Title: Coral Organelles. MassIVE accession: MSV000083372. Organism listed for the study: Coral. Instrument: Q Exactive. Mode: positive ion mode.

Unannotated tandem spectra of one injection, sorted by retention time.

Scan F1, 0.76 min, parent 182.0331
m/z 76.9640 12, 99.9798 72, 117.9905 1000, 136.0011 968, 141.0065 116, 159.0170 130.

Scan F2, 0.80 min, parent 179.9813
m/z 80.9481 29, 82.0138 122, 100.0244 1000, 118.0350 333, 138.9638 29, 156.9751 547, 157.0181 43, 174.9859 451, 179.9785 153.

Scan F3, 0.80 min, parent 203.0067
m/z 82.0140 179, 100.0244 1000, 118.0349 328, 123.0406 20, 138.9639 11, 147.9917 16, 156.9752 125, 156.9955 29, 161.9693 13, 174.9856 96, 179.9790 760, 180.0126 18, 184.9681 12, 197.9908 886.

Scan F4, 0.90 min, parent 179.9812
m/z 82.0139 141, 95.0602 28, 100.0244 1000, 116.9994 29, 118.0349 363, 123.0402 28, 138.0914 31, 147.9916 23, 150.8970 23, 156.9748 311, 156.9968 57, 162.0675 28, 174.9861 246, 179.9800 306.

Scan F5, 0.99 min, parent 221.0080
m/z 82.0140 77, 90.9768 42, 100.0244 383, 118.0350 134, 136.0453 11, 138.9547 11, 161.9704 14, 174.9375 48, 179.9810 836, 192.9483 64, 197.9917 1000, 202.9986 46, 203.1186 19, 221.0084 47.

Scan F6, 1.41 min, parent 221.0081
m/z 82.0140 62, 90.9767 81, 100.0244 440, 100.0761 14, 118.0349 167, 161.9693 25, 174.9377 24, 179.9808 852, 185.1277 15, 192.9492 29, 197.9915 1000, 202.9970 97, 216.0024 17, 221.0076 43.

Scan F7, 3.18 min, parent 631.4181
m/z 86.0601 70, 124.0761 101, 128.0705 80, 150.0914 71, 176.1060 44, 288.2761 45, 600.3746 148, 613.3977 57, 614.3913 111, 631.4182 1000.

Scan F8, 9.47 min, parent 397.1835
m/z 121.0628 167, 123.0418 701, 137.0576 256, 177.0887 150, 179.0682 144, 181.0839 126, 193.0833 416, 207.0999 324, 209.0785 1000, 237.1102 404, 267.1200 269, 323.1462 136, 379.3156 493, 397.1809 824.

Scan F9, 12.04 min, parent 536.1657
m/z 91.0575 151, 149.0450 119, 167.0556 293, 221.0838 23, 223.0645 33, 225.0434 55, 239.0954 92, 281.0511 101, 283.0304 49, 299.0620 1000, 344.9767 161, 359.0289 102, 415.0371 137, 503.1077 48.

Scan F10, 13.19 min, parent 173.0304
m/z 90.9033 29, 97.0077 23, 99.0033 112, 104.0085 17, 122.0193 581, 131.9299 23, 132.0036 179, 145.0353 19, 149.9406 85, 150.0143 1000, 173.0301 34.

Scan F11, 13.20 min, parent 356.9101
m/z 80.9481 24, 86.8940 17, 90.9767 1000, 93.0523 13, 123.0418 40, 158.9632 16, 175.9584 14, 209.0788 28, 220.9346 798, 233.9798 15, 249.1001 16, 265.0985 16, 288.9223 306, 300.0292 17.

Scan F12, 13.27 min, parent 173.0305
m/z 80.9927 12, 90.9033 25, 97.0077 20, 99.0033 107, 104.0084 16, 122.0193 575, 131.9299 20, 132.0036 163, 145.0352 17, 149.9406 66, 150.0143 1000, 173.0302 33.

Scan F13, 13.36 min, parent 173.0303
m/z 80.9927 10, 90.9033 32, 97.0077 21, 99.0033 95, 104.0086 12, 122.0193 553, 131.9298 25, 132.0037 173, 145.0351 11, 148.9775 16, 149.9405 93, 149.9809 24, 150.0143 1000, 173.0303 28.

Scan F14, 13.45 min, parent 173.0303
m/z 90.9033 49, 97.0077 21, 99.0034 104, 104.0083 12, 122.0193 555, 125.9612 13, 131.9298 38, 132.0036 167, 148.9771 26, 149.9406 142, 149.9809 35, 150.0143 1000, 167.9513 12, 173.0304 27.
